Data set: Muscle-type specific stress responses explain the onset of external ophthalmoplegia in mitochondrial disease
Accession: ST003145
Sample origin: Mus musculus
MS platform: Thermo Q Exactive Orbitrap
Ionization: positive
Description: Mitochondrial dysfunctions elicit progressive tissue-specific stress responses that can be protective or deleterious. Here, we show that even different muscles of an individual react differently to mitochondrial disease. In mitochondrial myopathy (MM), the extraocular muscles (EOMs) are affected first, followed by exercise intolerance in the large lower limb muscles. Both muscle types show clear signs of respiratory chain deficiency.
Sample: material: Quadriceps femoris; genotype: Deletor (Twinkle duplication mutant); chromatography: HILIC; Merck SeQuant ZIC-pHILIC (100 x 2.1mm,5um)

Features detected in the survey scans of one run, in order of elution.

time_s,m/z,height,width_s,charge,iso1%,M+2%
557,540.743,6.3e5,8,-,-,-
557,205.004,5.9e5,8,-,-,-
557,236.838,4.0e5,6,-,-,-
557,178.107,3.8e5,12,-,-,-
558,194.085,1.2e6,10,-,-,-
558,349.118,9.2e5,15,-,-,-
558,340.830,8.9e5,10,-,-,-
558,280.828,3.9e5,6,-,-,-
559,153.066,2.5e6,16,-,-,-
559,81.045,1.3e6,15,-,-,-
559,100.076,1.0e6,12,-,-,-
559,140.918,6.9e5,10,-,-,-
559,190.108,5.9e5,12,-,-,-
559,74.060,4.6e5,6,-,-,-
559,70.065,3.8e5,13,-,-,-
560,616.910,2.3e6,9,-,-,-
560,554.910,1.3e6,19,-,-,-
560,351.158,9.2e5,10,-,-,-
560,618.908,6.5e5,19,-,-,-
560,492.908,6.2e5,19,-,-,-
560,816.821,4.9e5,7,-,-,-
560,150.066,4.0e5,8,-,-,-
562,176.128,2.8e6,12,-,-,-
562,194.093,1.7e6,16,-,-,-
562,556.037,6.5e5,10,-,-,-
562,696.704,5.5e5,7,-,-,-
562,179.129,4.4e5,7,-,-,-
562,91.688,3.9e5,16,-,-,-
562,68.049,3.4e5,14,-,-,-
563,241.231,2.5e6,17,-,-,-
563,418.996,2.1e6,16,-,-,-
563,244.137,1.2e6,16,-,-,-
563,456.951,1.1e6,19,-,-,-
563,795.031,9.6e5,9,-,-,-
563,117.066,4.4e5,22,-,-,-
564,797.285,1.4e6,8,-,-,-
564,715.180,9.6e5,7,-,-,-
564,697.074,7.4e5,12,-,-,-
564,633.075,6.0e5,7,-,-,-
564,61.906,4.1e5,9,-,-,-
565,95.060,2.0e6,16,-,-,-
565,109.076,2.0e6,13,-,-,-
565,646.096,1.1e6,6,-,-,-
565,759.329,1.1e6,10,-,-,-
565,716.181,9.5e5,6,-,-,-
565,595.622,7.7e5,8,-,-,-
565,240.830,7.5e5,16,-,-,-
565,696.202,6.9e5,7,-,-,-
565,97.076,4.6e5,12,-,-,-
566,60.281,2.1e6,16,-,-,-
566,258.110,1.9e6,7,-,-,-
566,126.103,1.5e6,15,-,-,-
566,180.113,1.2e6,16,-,-,-
566,280.083,1.1e6,16,-,-,-
566,418.001,1.0e6,16,-,-,-
566,606.015,7.7e5,9,-,-,-
566,223.119,7.2e5,12,-,-,-
566,286.116,6.8e5,13,-,-,-
566,576.141,6.1e5,12,-,-,-
566,57.689,5.6e5,6,-,-,-
566,61.906,4.6e5,5,-,-,-
567,645.097,1.3e6,9,-,-,-
567,241.429,7.2e5,16,-,-,-
567,169.117,7.1e5,17,-,-,-
567,198.143,5.4e5,19,-,-,-
569,162.113,2.7e6,5,-,-,-
569,124.087,1.9e6,16,-,-,-
569,188.103,6.0e5,7,-,-,-
570,140.918,6.8e5,16,-,-,-
570,475.085,6.7e5,6,-,-,-
570,135.055,4.5e5,16,-,-,-
571,241.164,6.8e5,7,-,-,-
571,716.865,6.1e5,12,-,-,-
572,452.218,1.8e6,7,1,26,-
572,241.034,8.8e5,12,-,-,-
572,513.041,8.0e5,6,-,-,-
572,241.089,7.2e5,6,-,-,-
572,314.148,6.3e5,6,-,-,-
572,97.040,4.7e5,20,-,-,-
573,90.055,1.9e6,9,-,-,-
573,272.919,1.5e6,12,-,-,-
573,138.600,1.3e6,9,-,-,-
573,474.056,9.5e5,8,-,-,-
573,285.156,9.5e5,8,-,-,-
573,380.784,4.9e5,14,-,-,-
573,86.060,3.0e5,22,-,-,-
574,333.890,2.6e6,10,-,-,-
574,338.832,2.6e6,17,-,-,-
574,213.099,1.3e6,29,-,-,-
574,205.118,9.2e5,8,-,-,-
574,372.875,7.3e5,7,-,-,-
574,334.919,7.0e5,9,-,-,-
574,434.876,6.4e5,5,-,-,-
574,176.882,6.0e5,14,-,-,-
574,236.962,4.7e5,12,-,-,-
574,574.011,4.1e5,6,-,-,-
574,274.917,4.0e5,7,-,-,-
574,435.844,3.7e5,9,-,-,-
574,251.944,2.9e5,10,-,-,-
574,75.063,2.8e5,7,-,-,-
574,174.931,2.2e5,8,-,-,-
575,433.846,1.3e6,10,-,-,-
575,235.931,1.0e6,12,-,-,-
575,576.700,6.2e5,15,-,-,-
575,176.866,5.8e5,6,-,-,-
575,356.157,4.0e5,9,-,-,-
575,391.977,3.5e5,5,-,-,-
575,260.172,3.2e5,8,-,-,-
575,137.046,3.0e5,10,-,-,-
575,143.082,2.0e5,6,-,-,-
577,295.934,5.7e5,10,-,-,-
577,207.918,4.6e5,9,-,-,-
577,189.087,3.1e5,8,-,-,-
577,373.844,2.0e5,8,-,-,-
577,490.904,1.4e5,5,-,-,-
578,638.701,1.0e6,16,-,-,-
578,395.890,9.8e5,10,-,-,-
578,335.887,6.8e5,12,-,-,-
578,332.147,6.3e5,9,-,-,-
578,56.050,6.2e5,12,-,-,-
578,495.846,5.8e5,9,-,-,-
578,371.845,5.1e5,9,-,-,-
578,352.992,5.0e5,8,-,-,-
578,595.802,4.2e5,9,-,-,-
578,695.759,2.7e5,8,-,-,-
578,516.698,2.6e5,9,-,-,-
578,497.845,2.5e5,8,-,-,-
578,480.741,2.4e5,9,-,-,-
578,277.835,2.2e5,9,-,-,-
578,256.131,2.0e5,9,-,-,-
578,542.741,1.4e5,6,-,-,-
579,476.744,2.5e6,16,-,-,-
579,414.744,1.8e6,16,-,-,-
579,378.786,1.7e6,16,-,-,-
579,438.788,1.6e6,17,-,-,-
579,401.215,1.5e6,12,-,-,-
579,100.076,6.8e5,16,-,-,-
579,440.786,6.7e5,10,-,-,-
579,640.699,6.0e5,13,-,-,-
579,540.743,5.2e5,13,-,-,-
579,239.139,5.0e5,21,-,-,-
579,533.802,4.6e5,9,-,-,-
579,676.656,4.1e5,13,-,-,-
579,578.699,3.7e5,12,-,-,-
579,88.076,3.6e5,21,-,-,-
579,113.107,3.4e5,15,-,-,-
579,112.087,3.2e5,6,-,-,-
579,298.814,2.9e5,9,-,-,-
579,389.856,2.9e5,8,-,-,-
579,299.136,2.8e5,6,-,-,-
579,78.956,2.8e5,6,-,-,-
579,471.802,2.7e5,8,-,-,-
579,116.107,2.5e5,15,-,-,-
579,678.654,2.5e5,9,-,-,-
579,90.091,2.3e5,6,-,-,-
579,288.007,1.8e5,10,-,-,-
579,100.112,1.7e5,9,-,-,-
579,448.229,1.6e5,7,-,-,-
579,231.099,1.5e5,6,-,-,-
579,115.070,1.4e5,8,-,-,-
580,224.128,2.2e6,23,1,14,-
580,191.103,1.7e6,9,1,10,-
580,370.754,1.7e6,14,-,-,-
580,160.902,1.2e6,15,-,-,-
580,203.223,1.0e6,21,-,-,-
580,478.742,9.7e5,16,-,-,-
580,214.091,8.5e5,24,-,-,-
580,416.742,8.2e5,14,-,-,-
580,194.118,7.4e5,13,-,-,-
580,318.784,5.6e5,13,-,-,-
580,238.876,5.3e5,15,-,-,-
580,190.108,4.4e5,23,-,-,-
580,251.185,4.3e5,24,-,-,-
580,232.041,3.8e5,16,-,-,-
580,202.180,3.6e5,22,-,-,-
580,146.081,2.6e5,14,-,-,-
580,163.133,2.5e5,20,-,-,-
580,185.098,2.4e5,8,-,-,-
580,198.923,2.4e5,8,-,-,-
580,144.982,2.2e5,14,-,-,-
580,174.076,2.0e5,7,-,-,-
580,740.654,1.9e5,7,-,-,-
580,162.900,1.8e5,12,-,-,-
580,148.097,1.8e5,13,-,-,-
580,174.896,1.7e5,8,-,-,-
580,75.100,1.5e5,16,-,-,-
580,204.123,1.3e5,9,-,-,-
581,372.752,7.6e5,14,-,-,-
581,129.066,3.5e5,8,-,-,-
581,738.657,3.1e5,10,-,-,-
581,216.868,2.8e5,10,-,-,-
581,243.981,2.5e5,8,-,-,-
581,212.852,2.1e5,8,-,-,-
582,538.745,1.0e6,17,-,-,-
582,452.699,2.8e5,14,-,-,-
582,176.939,2.3e5,9,-,-,-
582,119.090,2.2e5,16,-,-,-
584,222.113,5.7e5,22,-,-,-
584,81.045,4.6e5,16,-,-,-
584,81.988,2.5e5,15,-,-,-
